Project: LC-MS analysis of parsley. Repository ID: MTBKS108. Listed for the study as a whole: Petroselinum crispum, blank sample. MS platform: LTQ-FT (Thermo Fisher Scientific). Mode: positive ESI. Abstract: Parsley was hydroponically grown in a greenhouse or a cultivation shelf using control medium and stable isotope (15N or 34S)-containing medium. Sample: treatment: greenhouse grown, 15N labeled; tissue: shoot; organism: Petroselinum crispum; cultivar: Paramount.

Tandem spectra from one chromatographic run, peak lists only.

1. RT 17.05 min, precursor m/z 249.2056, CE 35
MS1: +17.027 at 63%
234.082;1|232.142;2|231.020;41|228.888;1|221.139;5|216.899;2|212.973;4|207.128;2|206.031;1|205.071;3|203.130;9|200.065;1|193.027;4|190.987;3|189.073;2|186.980;3|176.973;3|174.827;9|172.962;100|169.108;1|151.003;6|149.002;2|144.017;1|136.972;1|126.968;1|119.116;3|117.023;12|114.956;28|100.892;5|97.107;1|87.045;12

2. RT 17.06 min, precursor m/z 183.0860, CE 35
166.040;100|161.063;7|156.083;2|147.901;48|142.993;11|142.058;8|139.869;5|137.854;5|137.010;1|129.949;8|128.101;2|123.919;4|123.042;1|116.097;2|111.974;5|104.993;2|100.010;1|98.968;1|86.077;5|84.957;2|84.080;1|70.097;3|68.964;2

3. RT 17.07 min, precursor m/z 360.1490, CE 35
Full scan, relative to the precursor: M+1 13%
350.751;2|342.678;100|325.005;81|324.246;44|322.341;1|316.781;2|316.081;3|315.389;3|314.266;4|306.863;15|305.280;1|300.374;1|298.364;1|296.835;4|288.950;10|288.076;1|287.262;1|276.778;2|259.201;2|258.296;1|252.238;1|244.015;2|198.124;4|197.131;1|195.115;1|183.089;1|179.921;9|162.879;5|145.031;6|140.186;1|138.815;1|126.963;2

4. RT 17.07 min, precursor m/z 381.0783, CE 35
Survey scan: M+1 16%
363.069;100|353.359;1|344.868;19|339.289;1|337.162;5|336.385;3|335.100;5|325.355;3|321.339;1|319.044;98|301.000;2|292.886;4|291.015;37|280.039;3|275.092;13|273.135;2|265.278;2|262.960;1|261.098;2|251.976;1|251.121;1|247.019;9|218.976;24|216.097;1|200.980;39|182.980;3|180.812;1|130.897;9

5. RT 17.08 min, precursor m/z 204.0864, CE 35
189.119;4|187.059;33|185.988;85|183.093;2|180.922;2|176.099;6|171.976;2|169.058;2|168.003;100|162.979;11|162.048;16|159.868;4|158.091;3|155.936;30|149.950;6|148.089;2|147.042;7|144.935;62|143.985;32|137.863;20|134.111;2|126.921;13|125.914;52|123.989;2|121.984;5|116.864;2|113.936;64|110.004;3|98.988;4|97.996;2|97.039;4|95.951;25|84.967;14|84.033;11|82.911;4|68.018;3

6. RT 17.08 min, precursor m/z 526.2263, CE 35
509.207;16|508.206;66|502.740;20|482.465;24|480.024;11|464.137;32|463.229;25|428.077;15|422.256;10|391.967;100|381.926;16|364.094;37|333.951;12|259.724;18|227.132;12

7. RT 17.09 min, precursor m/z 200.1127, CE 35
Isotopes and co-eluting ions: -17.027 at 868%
190.885;3|183.014;100|182.025;83|172.887;3|172.000;15|171.055;2|170.037;3|169.074;6|167.892;2|164.065;3|158.897;15|156.129;10|153.885;16|144.170;2|140.041;4|129.859;3|129.138;3|128.014;6|125.994;2|124.145;2|121.987;3|121.097;2|114.013;10|113.064;2|110.872;7|106.976;5|96.946;8|93.969;3|93.008;2|88.110;3|83.931;6|82.896;3|82.032;4|79.109;2|70.011;3|67.957;2

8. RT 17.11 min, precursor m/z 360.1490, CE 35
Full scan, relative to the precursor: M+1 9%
342.738;95|341.371;100|338.182;1|324.976;77|324.349;26|323.270;4|316.273;2|315.325;4|306.862;10|305.937;2|304.161;2|302.096;2|299.962;2|297.042;5|288.969;14|287.961;6|285.763;1|276.835;2|275.929;4|259.186;2|258.271;2|198.110;2|197.070;1|180.020;13|165.083;1|162.822;5|161.010;2|144.941;4|127.017;5|108.938;1|106.041;4

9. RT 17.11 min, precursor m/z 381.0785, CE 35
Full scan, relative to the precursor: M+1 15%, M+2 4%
365.005;1|362.897;100|346.334;2|344.945;11|338.006;1|337.026;12|335.026;3|332.953;1|321.118;1|318.992;81|309.294;5|307.159;1|300.893;1|291.010;34|290.248;8|289.107;2|285.320;3|278.711;2|277.104;1|275.097;7|270.187;1|264.959;5|263.037;1|256.970;1|249.222;2|247.030;8|232.870;2|219.034;30|201.020;51|185.153;1|182.997;3|130.915;4

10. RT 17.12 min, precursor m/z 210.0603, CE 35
192.883;100|174.867;5

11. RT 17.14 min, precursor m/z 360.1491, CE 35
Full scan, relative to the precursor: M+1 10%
342.750;87|333.265;1|324.781;100|324.022;18|316.076;1|315.390;1|314.665;3|306.853;13|299.283;2|288.783;12|287.220;1|276.830;4|275.850;2|269.115;1|258.709;3|252.107;1|198.091;3|180.151;8|162.951;5|126.905;5|106.007;1

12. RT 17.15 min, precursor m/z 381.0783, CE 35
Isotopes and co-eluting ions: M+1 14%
365.083;5|363.728;3|362.913;100|350.751;3|344.875;14|336.724;3|335.038;3|321.262;1|319.119;58|291.069;20|274.923;4|270.032;2|264.994;6|257.135;1|247.105;5|219.045;30|212.865;1|201.023;28|131.000;12

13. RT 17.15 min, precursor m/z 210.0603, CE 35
192.840;100|174.995;5

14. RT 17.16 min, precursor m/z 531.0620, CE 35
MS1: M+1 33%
485.024;1|413.013;7|396.910;100|395.139;2|394.393;4|369.044;17|366.699;3|360.145;1|358.917;3|351.075;10|336.806;14|319.020;1|308.996;5|306.849;29|289.095;4|276.999;29|198.991;2

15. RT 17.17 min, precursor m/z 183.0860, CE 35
164.936;100|146.943;62|141.989;7|128.915;11|110.986;3|99.008;3|86.978;1|68.899;4

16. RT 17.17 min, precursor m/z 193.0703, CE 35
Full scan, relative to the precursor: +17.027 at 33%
174.911;43|164.857;13|164.196;3|163.042;2|156.921;48|150.999;2|149.079;1|146.854;100|139.019;2|137.030;2|133.048;1|128.971;8|123.044;1|119.053;1|117.050;2|95.025;1|87.020;2

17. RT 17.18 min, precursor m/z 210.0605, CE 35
192.830;100|174.984;6

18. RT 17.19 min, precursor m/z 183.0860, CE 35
169.027;2|166.035;100|160.987;11|160.139;7|155.901;18|154.061;13|147.974;49|142.956;23|141.997;13|138.889;5|138.129;4|137.010;1|130.127;4|128.124;3|126.906;3|123.842;5|120.957;2|114.003;3|111.118;5|106.070;4|101.090;1|100.007;3|98.949;3|95.907;1|86.018;4

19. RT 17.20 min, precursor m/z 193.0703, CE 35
174.909;40|164.830;9|162.958;2|156.930;48|151.162;3|149.044;2|146.894;100|139.016;2|137.144;1|133.000;1|128.958;7|116.979;1|95.019;2|86.915;2

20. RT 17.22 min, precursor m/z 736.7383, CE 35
575.081;100|559.888;28|556.373;62|543.251;49

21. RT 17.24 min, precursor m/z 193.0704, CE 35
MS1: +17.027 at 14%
175.049;42|164.952;9|163.143;3|156.934;45|150.973;1|149.080;1|146.920;100|139.036;3|136.945;1|135.066;1|133.073;1|128.982;6|118.988;1|86.966;1

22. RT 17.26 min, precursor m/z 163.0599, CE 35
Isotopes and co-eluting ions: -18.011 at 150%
144.997;100|134.987;17|130.936;16|126.953;6|121.012;79|116.892;89|114.937;4|106.924;11|102.963;22|101.090;1|98.918;2|93.077;1|91.056;3|88.999;4|84.946;2|81.067;1

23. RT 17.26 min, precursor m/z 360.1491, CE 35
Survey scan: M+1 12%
343.858;81|342.884;100|325.934;65|325.249;24|324.389;8|319.778;2|317.220;19|314.936;19|307.969;14|305.306;6|301.312;7|298.962;15|290.180;11|288.826;10|281.113;8|278.706;6|276.793;10|276.034;7|270.892;20|261.920;11|260.112;2|259.043;5|254.819;4|244.060;10|240.809;3|231.278;7|227.027;3|213.092;11|198.982;18|198.095;5|189.234;4|181.133;6|162.894;6|144.891;11|126.955;18|119.100;2

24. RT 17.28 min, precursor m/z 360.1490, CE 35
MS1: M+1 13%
343.864;85|342.947;54|342.329;61|340.740;3|333.144;8|327.354;2|325.956;63|325.275;100|323.732;8|317.103;16|314.692;8|312.137;2|307.722;8|303.162;7|301.102;10|298.828;7|297.041;3|289.943;26|288.850;10|277.722;10|276.977;5|273.179;4|271.023;17|262.964;2|259.985;4|245.156;9|231.006;6|210.906;2|199.153;46|198.199;7|181.810;3|181.000;2|164.197;2|163.129;10|145.938;4|144.952;3

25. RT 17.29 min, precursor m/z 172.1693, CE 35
156.171;2|154.947;22|154.093;100|149.043;9|145.016;5|144.134;6|140.134;4|136.090;2|130.999;18|130.150;5|128.096;3|125.941;20|115.080;6|102.114;4|95.093;3|90.057;9|88.968;13|87.902;5|73.997;1

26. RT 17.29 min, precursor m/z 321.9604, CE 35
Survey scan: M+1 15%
304.056;4|303.118;4|293.774;1|278.000;100|276.130;2|260.057;1|259.119;2

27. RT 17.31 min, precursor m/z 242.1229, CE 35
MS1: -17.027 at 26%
227.090;2|224.978;97|223.941;100|206.887;14|205.214;2|200.841;6|199.998;1|197.908;4|197.101;17|196.243;27|194.121;2|188.992;5|183.040;41|182.006;4|181.014;1|180.071;4|177.024;16|172.899;2|169.995;3|165.951;1|163.026;2|158.021;1|145.175;3|125.151;2|86.011;1|85.046;4|83.988;4

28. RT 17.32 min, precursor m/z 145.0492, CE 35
126.920;100|98.907;25|85.006;2

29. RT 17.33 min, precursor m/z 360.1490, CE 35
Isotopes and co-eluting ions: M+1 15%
353.030;2|343.855;50|342.797;100|340.982;5|333.333;4|325.880;75|324.686;38|317.014;16|314.823;15|306.841;2|303.118;3|301.091;20|298.790;6|289.975;8|289.078;5|281.143;2|277.900;2|276.878;5|272.896;9|271.098;11|260.962;4|252.810;3|244.913;11|239.119;3|226.996;9|225.022;2|206.884;3|199.115;12|197.028;2|180.978;2|171.131;4|163.024;2|153.917;3|152.915;5|151.010;2|146.150;3

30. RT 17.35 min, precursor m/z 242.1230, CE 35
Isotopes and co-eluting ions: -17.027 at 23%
224.997;100|223.900;93|208.984;2|205.187;2|201.014;7|198.112;4|197.129;18|196.061;22|189.024;3|182.994;30|178.039;1|177.012;17|151.108;2|148.979;3|140.005;1|130.026;1|129.083;7|127.982;9|125.030;2|105.941;1|101.916;1|98.100;2|96.065;2|85.970;1|80.948;3|79.033;3

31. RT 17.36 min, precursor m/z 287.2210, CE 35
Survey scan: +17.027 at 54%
271.017;1|270.194;1|269.295;17|265.721;1|245.931;2|242.246;1|241.120;11|231.217;3|226.998;2|225.011;5|222.967;4|213.095;1|205.935;4|203.092;8|196.978;1|187.007;2|177.025;3|174.916;2|171.972;2|168.978;2|163.093;2|155.114;3|135.140;3|125.017;100|123.956;1|108.958;1

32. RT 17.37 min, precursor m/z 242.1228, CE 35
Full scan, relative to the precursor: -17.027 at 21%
225.018;100|223.986;89|214.060;8|206.761;14|200.862;3|200.081;3|199.025;1|198.102;2|197.087;12|196.112;20|193.923;1|188.916;10|184.060;1|182.984;40|180.022;2|177.017;7|172.136;3|170.036;2|155.834;2|145.153;3|143.907;1|135.169;2|129.095;2|127.051;2|126.020;1|106.880;1|84.946;3|82.928;1|71.025;2|69.970;4

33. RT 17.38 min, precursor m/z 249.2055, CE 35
232.107;1|231.037;38|221.034;3|212.999;5|207.171;2|204.922;5|203.031;9|193.197;3|188.941;2|187.101;1|185.171;1|176.163;2|174.914;9|172.957;100|165.040;1|161.078;1|151.068;6|149.060;2|137.033;1|134.952;4|132.995;1|126.995;4|123.059;2|119.002;2|116.916;15|114.883;30|100.967;5|86.997;9|81.039;1

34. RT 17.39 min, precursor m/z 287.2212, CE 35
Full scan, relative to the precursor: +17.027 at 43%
278.041;3|272.136;2|270.037;3|269.186;21|259.185;2|251.252;5|243.024;1|241.210;11|231.122;2|224.991;4|223.050;4|215.242;1|213.143;2|203.189;9|199.101;2|195.178;1|189.068;1|187.025;3|177.085;2|175.061;2|171.204;1|164.964;1|163.074;1|160.977;1|158.836;3|145.183;1|141.027;1|125.077;100

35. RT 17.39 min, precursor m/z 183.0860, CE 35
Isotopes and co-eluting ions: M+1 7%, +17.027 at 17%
174.822;6|167.048;2|166.038;100|156.133;5|151.970;2|148.018;37|142.943;21|141.820;10|139.879;4|138.048;3|130.014;8|128.156;1|124.867;2|124.014;1|111.985;3|108.117;1|105.913;2|100.061;2|84.045;1|69.908;2

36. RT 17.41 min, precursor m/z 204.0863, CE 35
195.014;2|187.067;32|186.002;82|180.908;4|176.199;4|172.031;2|167.965;100|163.037;15|162.031;11|157.976;3|156.021;28|149.903;8|148.028;2|147.164;2|144.997;77|143.920;21|140.059;2|138.012;24|131.990;1|126.920;9|126.025;51|122.939;1|115.982;2|114.941;1|113.958;65|102.998;2|102.014;1|98.885;3|97.895;2|96.948;8|95.936;18|84.904;18|83.990;7|59.970;79

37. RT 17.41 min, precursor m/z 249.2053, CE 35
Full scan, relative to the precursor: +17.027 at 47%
231.057;47|221.099;5|213.085;4|207.190;3|205.079;3|204.154;1|202.964;8|201.860;1|193.143;4|189.064;4|187.034;2|183.060;2|179.150;3|177.082;2|175.023;6|173.004;100|161.094;2|159.051;1|151.071;6|149.109;1|144.996;1|132.957;1|127.098;2|119.055;3|117.956;1|116.905;11|114.916;34|100.922;5|86.909;14

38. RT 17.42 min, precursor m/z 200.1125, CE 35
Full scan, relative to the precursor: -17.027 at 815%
191.123;19|189.101;7|183.058;100|182.089;89|172.115;12|170.160;4|165.150;5|163.094;6|158.872;18|157.937;4|155.953;6|155.202;12|154.152;12|152.183;3|143.178;3|140.077;3|138.102;7|136.003;4|133.956;2|129.115;4|122.008;2|116.095;5|114.093;7|100.095;4|99.045;3|96.990;6|96.108;5|95.070;4|93.054;3|88.042;3|83.978;12|83.000;9|81.099;3|74.093;7|72.020;4|68.975;3

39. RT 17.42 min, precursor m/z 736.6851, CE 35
604.860;24|544.065;100|500.166;35

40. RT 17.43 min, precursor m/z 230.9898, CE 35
215.826;2|213.033;50|212.223;13|203.066;16|195.014;9|193.030;1|189.980;3|189.032;5|185.092;19|177.130;1|171.100;18|169.874;1|169.038;4|168.204;2|167.189;3|161.150;2|158.856;4|157.854;3|156.990;2|153.048;3|147.052;5|145.141;2|142.930;100|141.051;7|136.992;1|131.026;2|127.090;4|125.069;8|117.028;1|115.012;6|112.943;1|98.999;1|86.059;1|85.033;1|70.926;15|68.939;1
